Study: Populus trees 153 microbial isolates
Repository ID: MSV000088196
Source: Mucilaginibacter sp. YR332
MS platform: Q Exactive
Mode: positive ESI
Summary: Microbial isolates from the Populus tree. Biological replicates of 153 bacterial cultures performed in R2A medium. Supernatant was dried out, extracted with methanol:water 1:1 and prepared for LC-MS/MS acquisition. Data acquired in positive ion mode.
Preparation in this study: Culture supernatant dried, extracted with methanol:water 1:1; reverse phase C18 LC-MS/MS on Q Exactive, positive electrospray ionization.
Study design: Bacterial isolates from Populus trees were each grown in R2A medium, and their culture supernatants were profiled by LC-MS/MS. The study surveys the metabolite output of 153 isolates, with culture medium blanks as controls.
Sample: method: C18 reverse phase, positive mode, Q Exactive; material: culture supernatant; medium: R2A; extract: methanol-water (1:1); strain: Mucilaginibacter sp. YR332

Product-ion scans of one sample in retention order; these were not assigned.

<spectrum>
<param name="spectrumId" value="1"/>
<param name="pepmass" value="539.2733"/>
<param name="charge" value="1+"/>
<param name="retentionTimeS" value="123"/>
<mz_values>102.092 184.097 201.124 263.140 283.129 301.140 321.145 404.219 439.256 440.259 539.272</mz_values>
<intensity_values>4 3 10 5 2 3 2 2 100 16 20</intensity_values>
</spectrum>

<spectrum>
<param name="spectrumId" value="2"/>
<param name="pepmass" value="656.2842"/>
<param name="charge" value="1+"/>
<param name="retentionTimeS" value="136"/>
<mz_values>215.048 217.064 254.072 255.080 270.067 281.059 296.070 297.054 298.086 299.070 310.086 314.057 315.064 332.067 352.133 362.117 364.133 366.149 379.143 397.130 397.154 412.141 414.157 415.160 468.168 480.168 481.175 496.163 497.166 498.178 514.173 596.263 620.263 638.273 639.276 656.284</mz_values>
<intensity_values>3 2 1 1 2 1 2 2 2 4 1 2 4 1 1 1 2 2 5 5 8 1 28 3 5 2 1 21 4 2 2 2 2 10 2 100</intensity_values>
</spectrum>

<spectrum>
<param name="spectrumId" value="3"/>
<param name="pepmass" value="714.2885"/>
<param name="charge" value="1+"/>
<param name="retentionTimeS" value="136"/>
<mz_values>255.043 255.080 257.058 270.067 299.070 313.086 315.064 372.087 380.164 397.130 414.157 415.160 419.138 424.153 437.125 437.151 438.133 454.151 455.157 468.168 472.163 473.166 480.167 496.162 497.165 498.179 514.172 554.168 596.265 597.250 614.274 615.275 641.347 696.279 697.283 714.290</mz_values>
<intensity_values>2 2 2 3 3 4 3 2 2 14 36 4 2 4 3 5 4 9 2 14 15 2 3 70 13 2 5 9 4 2 36 6 2 12 2 100</intensity_values>
</spectrum>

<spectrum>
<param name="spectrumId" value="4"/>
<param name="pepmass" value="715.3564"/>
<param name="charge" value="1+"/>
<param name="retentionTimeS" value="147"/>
<mz_values>411.170 414.157 428.172 496.162 652.289 670.300 671.302</mz_values>
<intensity_values>5 8 4 10 6 100 25</intensity_values>
</spectrum>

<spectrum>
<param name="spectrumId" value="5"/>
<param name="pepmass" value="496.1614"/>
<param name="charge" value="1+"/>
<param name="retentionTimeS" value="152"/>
<mz_values>110.072 116.071 120.081 129.103 136.076 148.060 178.087 213.033 213.124 215.140 230.036 230.047 255.080 257.059 260.046 267.043 270.067 288.077 291.171 296.070 297.054 299.070 314.057 315.065 319.167 332.067 364.198 369.135 370.140 379.232 397.130 398.133 431.091 468.168 469.171 496.163</mz_values>
<intensity_values>2 2 2 3 3 2 4 3 2 3 4 2 5 5 5 3 7 3 5 3 7 4 4 7 2 3 3 9 3 2 100 16 2 99 15 65</intensity_values>
</spectrum>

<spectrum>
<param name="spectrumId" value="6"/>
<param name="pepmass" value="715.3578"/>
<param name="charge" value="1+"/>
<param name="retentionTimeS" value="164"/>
<mz_values>411.169 414.157 428.172 496.163 497.164 652.289 670.300 671.303 684.315</mz_values>
<intensity_values>5 8 4 10 2 4 100 26 4</intensity_values>
</spectrum>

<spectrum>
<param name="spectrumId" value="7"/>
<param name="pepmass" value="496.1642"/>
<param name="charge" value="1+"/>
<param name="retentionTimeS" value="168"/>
<mz_values>116.071 120.081 144.983 200.037 201.124 213.033 213.124 230.036 243.043 245.058 251.048 253.064 255.080 257.059 260.046 267.043 269.059 270.067 279.043 281.059 297.054 298.086 299.070 314.057 315.064 316.071 332.068 369.136 397.130 397.243 398.134 415.141 461.149 468.168 469.171 496.163</mz_values>
<intensity_values>4 3 2 4 3 5 2 3 2 3 2 2 7 5 3 3 3 8 4 10 12 2 16 2 4 3 3 8 100 16 10 2 2 97 15 63</intensity_values>
</spectrum>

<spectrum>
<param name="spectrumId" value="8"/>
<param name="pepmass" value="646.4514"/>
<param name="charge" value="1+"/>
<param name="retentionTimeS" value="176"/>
<mz_values>159.150 161.129 168.102 175.145 183.113 185.129 201.124 227.140 228.143 241.155 243.135 257.150 267.135 268.138 285.145 345.251 359.266 360.270 361.245 367.235 375.261 385.246 386.249 427.256 428.259 441.272</mz_values>
<intensity_values>4 3 6 5 4 10 20 43 3 8 25 4 23 2 3 9 43 6 3 14 13 100 12 93 14 5</intensity_values>
</spectrum>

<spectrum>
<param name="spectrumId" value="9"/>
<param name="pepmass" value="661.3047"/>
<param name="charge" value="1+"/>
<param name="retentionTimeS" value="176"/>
<mz_values>130.065 154.087 183.113 201.124 219.135 243.135 244.138 283.129 301.140 401.241 419.251 420.254 443.250 661.305</mz_values>
<intensity_values>1 1 1 13 4 16 1 1 1 1 4 1 2 100</intensity_values>
</spectrum>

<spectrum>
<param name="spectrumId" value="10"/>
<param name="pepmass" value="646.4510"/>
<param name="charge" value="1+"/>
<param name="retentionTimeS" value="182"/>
<mz_values>128.107 175.144 185.129 201.124 213.124 227.140 228.143 243.135 257.150 283.129 345.250 359.267 375.261 376.264 385.246 427.256</mz_values>
<intensity_values>4 7 7 19 5 100 8 3 3 2 2 2 31 5 6 9</intensity_values>
</spectrum>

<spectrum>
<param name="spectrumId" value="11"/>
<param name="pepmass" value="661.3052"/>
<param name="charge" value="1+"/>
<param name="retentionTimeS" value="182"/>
<mz_values>165.103 175.145 183.113 201.124 243.135 257.150 283.129 361.246 375.261 401.241 443.251 661.305</mz_values>
<intensity_values>3 10 3 51 100 4 4 3 50 7 14 50</intensity_values>
</spectrum>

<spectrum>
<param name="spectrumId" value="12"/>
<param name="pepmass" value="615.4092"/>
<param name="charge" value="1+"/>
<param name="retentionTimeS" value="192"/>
<mz_values>128.107 168.102 185.129 189.160 201.124 227.139 228.143 241.155 243.134 267.134 271.166 283.129 345.250 373.282 385.245 389.277 390.280 427.256</mz_values>
<intensity_values>6 3 12 11 21 100 7 3 2 3 4 3 2 2 11 20 3 7</intensity_values>
</spectrum>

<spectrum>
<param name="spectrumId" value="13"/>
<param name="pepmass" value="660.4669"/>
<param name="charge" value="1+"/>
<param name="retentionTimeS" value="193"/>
<mz_values>128.107 185.129 189.160 201.124 227.140 228.143 241.155 271.166 283.129 345.250 373.282 385.245 389.277 390.280 427.256</mz_values>
<intensity_values>4 7 9 16 100 7 3 3 2 3 2 7 32 4 10</intensity_values>
</spectrum>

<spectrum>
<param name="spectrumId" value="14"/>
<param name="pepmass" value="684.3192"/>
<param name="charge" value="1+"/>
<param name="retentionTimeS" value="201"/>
<mz_values>116.071 243.080 270.067 279.043 297.054 298.086 299.070 307.074 309.091 315.065 325.086 326.116 327.101 336.101 338.117 364.132 394.180 397.129 407.175 414.157 425.185 442.187 463.165 468.169 480.168 481.176 496.163 497.160 498.179 514.172 597.249 624.257 648.294 666.307 667.309 684.316</mz_values>
<intensity_values>3 6 3 3 4 4 7 3 3 3 3 4 4 3 3 3 3 3 4 18 7 9 4 3 4 5 18 2 5 2 3 10 3 9 4 100</intensity_values>
</spectrum>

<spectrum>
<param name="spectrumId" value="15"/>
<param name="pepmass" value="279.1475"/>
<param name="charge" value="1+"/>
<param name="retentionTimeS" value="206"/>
<mz_values>117.070 120.081 121.084 132.102 180.102 185.108 186.111 202.087 220.097 233.165 279.150</mz_values>
<intensity_values>2 82 2 3 3 30 2 4 4 2 100</intensity_values>
</spectrum>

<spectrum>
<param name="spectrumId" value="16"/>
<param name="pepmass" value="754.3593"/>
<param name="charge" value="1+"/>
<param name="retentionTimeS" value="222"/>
<mz_values>129.103 131.058 203.768 226.254 315.064 367.030 397.131 414.157 468.167 481.175 494.171 494.256 496.162 497.165 512.231 514.174 526.713 554.250 593.064 596.263 597.246 614.274 615.277 710.348 754.357</mz_values>
<intensity_values>3 2 2 2 3 3 4 23 5 3 3 2 19 6 7 5 2 7 3 6 5 100 22 8 77</intensity_values>
</spectrum>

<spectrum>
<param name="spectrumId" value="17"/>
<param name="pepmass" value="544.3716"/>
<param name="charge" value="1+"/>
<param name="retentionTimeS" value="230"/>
<mz_values>100.039 156.102 157.106 189.160 201.124 271.166 283.130 389.277 390.280</mz_values>
<intensity_values>4 100 4 14 28 6 2 16 2</intensity_values>
</spectrum>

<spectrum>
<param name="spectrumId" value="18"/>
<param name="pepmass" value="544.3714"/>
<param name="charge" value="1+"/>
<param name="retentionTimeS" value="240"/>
<mz_values>100.039 170.118 171.121 175.144 201.124 257.150 283.129 375.261 376.264</mz_values>
<intensity_values>2 100 6 13 31 6 3 18 2</intensity_values>
</spectrum>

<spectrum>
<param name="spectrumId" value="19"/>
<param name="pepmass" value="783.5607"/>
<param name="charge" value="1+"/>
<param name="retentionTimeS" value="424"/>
<mz_values>100.039 102.091 144.102 154.087 165.103 183.113 201.124 202.127 243.134 244.138 283.129 341.317 342.321 361.245 401.240 423.322 443.251 541.433 542.436</mz_values>
<intensity_values>3 4 4 3 6 4 83 4 100 6 5 33 3 3 8 8 6 22 3</intensity_values>
</spectrum>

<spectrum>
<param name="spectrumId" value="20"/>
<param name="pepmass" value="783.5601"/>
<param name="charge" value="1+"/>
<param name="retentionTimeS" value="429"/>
<mz_values>100.039 102.091 144.102 154.086 165.103 183.113 201.124 202.127 243.134 244.138 283.129 341.317 342.320 361.245 401.240 423.323 443.251 541.433 542.436</mz_values>
<intensity_values>3 4 3 3 5 4 78 4 100 7 4 31 4 3 8 8 5 23 5</intensity_values>
</spectrum>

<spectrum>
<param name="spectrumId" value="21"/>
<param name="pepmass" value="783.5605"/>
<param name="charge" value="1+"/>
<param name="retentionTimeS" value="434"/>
<mz_values>100.040 102.091 144.102 154.087 165.103 183.113 201.124 202.127 243.134 244.138 283.129 341.317 342.320 361.246 401.240 423.322 443.251 541.433 542.436</mz_values>
<intensity_values>3 4 4 4 6 5 81 4 100 6 4 34 4 4 8 8 5 23 5</intensity_values>
</spectrum>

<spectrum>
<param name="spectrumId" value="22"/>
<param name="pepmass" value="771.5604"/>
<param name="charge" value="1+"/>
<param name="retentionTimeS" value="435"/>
<mz_values>100.039 102.092 144.102 154.086 165.103 183.113 201.124 202.127 243.134 244.138 257.150 283.130 329.317 330.321 361.245 401.240 411.322 443.250 529.433 530.436</mz_values>
<intensity_values>3 4 4 4 6 3 93 4 100 7 4 6 30 3 3 9 8 7 22 3</intensity_values>
</spectrum>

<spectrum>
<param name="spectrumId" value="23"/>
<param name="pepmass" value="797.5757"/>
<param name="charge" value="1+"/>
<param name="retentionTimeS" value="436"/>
<mz_values>100.039 102.091 144.102 154.087 165.103 183.113 201.124 202.127 243.134 244.138 283.129 355.332 356.336 361.245 401.240 437.338 443.251 555.449 556.453</mz_values>
<intensity_values>2 3 3 4 6 4 80 4 100 6 5 34 4 3 8 7 5 19 4</intensity_values>
</spectrum>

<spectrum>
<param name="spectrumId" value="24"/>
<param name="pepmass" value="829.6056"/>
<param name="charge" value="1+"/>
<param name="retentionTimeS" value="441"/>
<mz_values>102.092 123.081 144.102 154.087 165.103 183.113 201.124 202.127 243.134 244.138 283.130 343.333 361.245 369.348 387.359 388.362 401.241 443.252 469.364 543.447 547.420 587.476 588.478</mz_values>
<intensity_values>4 3 3 4 4 5 65 4 100 4 3 3 3 5 36 6 10 7 4 3 2 20 5</intensity_values>
</spectrum>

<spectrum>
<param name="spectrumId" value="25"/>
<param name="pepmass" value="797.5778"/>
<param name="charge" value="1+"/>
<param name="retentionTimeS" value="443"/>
<mz_values>100.040 102.092 144.102 154.087 165.103 183.113 201.124 202.127 243.135 244.138 257.150 283.129 355.333 356.336 401.241 437.338 443.251 555.449 556.452</mz_values>
<intensity_values>2 3 3 4 5 4 82 5 100 5 2 4 33 4 8 7 5 22 4</intensity_values>
</spectrum>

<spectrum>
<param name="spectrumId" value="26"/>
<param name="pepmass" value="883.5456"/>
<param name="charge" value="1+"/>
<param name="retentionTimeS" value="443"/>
<mz_values>111.081 123.081 397.131 414.157 415.159 468.168 496.163 497.165 498.175 561.345 579.358 596.361 820.480 838.488 839.491</mz_values>
<intensity_values>2 3 2 13 3 2 13 3 3 2 3 3 9 100 34</intensity_values>
</spectrum>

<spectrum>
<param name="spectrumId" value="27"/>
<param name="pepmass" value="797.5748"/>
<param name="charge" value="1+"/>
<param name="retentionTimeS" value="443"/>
<mz_values>100.039 102.092 123.081 144.102 154.086 165.103 183.113 201.124 202.127 243.134 244.138 283.129 355.332 356.337 401.240 437.338 443.251 555.449 556.452</mz_values>
<intensity_values>3 4 3 3 3 5 5 80 4 100 7 3 30 5 10 7 5 18 4</intensity_values>
</spectrum>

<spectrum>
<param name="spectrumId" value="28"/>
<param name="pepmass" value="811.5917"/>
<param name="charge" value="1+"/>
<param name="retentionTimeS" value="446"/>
<mz_values>100.039 102.092 144.102 154.087 165.102 183.113 201.124 202.127 243.134 244.138 283.129 361.245 369.348 370.352 401.240 443.251 451.354 569.465 570.467</mz_values>
<intensity_values>2 5 4 4 6 4 84 4 100 7 4 3 30 6 8 5 9 21 4</intensity_values>
</spectrum>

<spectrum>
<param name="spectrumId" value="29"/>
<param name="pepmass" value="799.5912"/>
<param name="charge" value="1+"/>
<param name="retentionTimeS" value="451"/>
<mz_values>100.039 102.092 123.081 144.102 154.087 165.103 183.113 201.124 202.127 243.134 244.138 257.150 283.129 356.335 357.348 358.352 361.246 401.241 439.354 443.251 557.465 558.468</mz_values>
<intensity_values>3 3 2 4 4 5 4 91 7 100 9 5 6 2 28 4 3 10 8 7 22 6</intensity_values>
</spectrum>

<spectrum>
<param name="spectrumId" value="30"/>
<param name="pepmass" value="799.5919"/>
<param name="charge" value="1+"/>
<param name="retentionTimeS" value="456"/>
<mz_values>100.039 102.092 144.102 154.086 165.103 183.113 201.124 202.127 243.134 244.138 283.129 357.348 358.352 361.246 401.240 439.354 443.251 557.465 558.468</mz_values>
<intensity_values>3 3 4 3 6 4 86 4 100 8 4 32 5 3 8 7 5 22 6</intensity_values>
</spectrum>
